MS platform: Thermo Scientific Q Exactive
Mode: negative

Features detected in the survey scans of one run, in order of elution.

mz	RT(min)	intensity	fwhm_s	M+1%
95.980	9.59	1.4e5	60	-
190.042	9.59	1.1e5	11	-
219.019	9.59	1.0e5	8	-
409.147	9.59	9.6e4	11	-
227.793	9.59	9.2e4	17	-
323.156	9.59	8.7e4	8	-
470.215	9.59	6.3e4	10	-
217.106	9.59	5.8e4	24	-
115.040	9.61	4.2e5	11	-
228.064	9.61	1.2e5	20	-
143.071	9.61	1.2e5	154	-
399.142	9.61	8.1e4	17	-
274.096	9.61	7.8e4	20	-
365.166	9.61	7.5e4	15	-
267.090	9.61	7.5e4	42	-
512.225	9.61	6.7e4	14	-
130.957	9.61	4.9e4	18	-
448.195	9.61	4.7e4	7	-
246.065	9.64	4.1e5	24	-
157.087	9.64	1.1e5	275	-
85.029	9.64	1.0e5	17	-
264.032	9.64	8.9e4	24	-
441.152	9.64	8.6e4	11	-
252.082	9.64	7.5e4	21	-
352.212	9.64	7.3e4	17	-
157.006	9.64	5.1e4	7	-
118.975	9.64	4.3e4	15	-
192.030	9.64	4.2e4	39	-
304.052	9.64	4.0e4	18	-
318.142	9.64	3.9e4	13	-
221.093	9.66	2.6e5	10	18
175.001	9.66	8.0e4	25	-
180.041	9.66	7.1e4	15	-
191.034	9.66	7.1e4	31	-
156.912	9.66	6.5e4	46	-
158.061	9.66	5.2e4	25	-
119.947	9.68	3.9e5	43	-
253.032	9.68	3.2e5	39	9
101.061	9.68	2.9e5	222	-
215.065	9.68	8.2e4	14	-
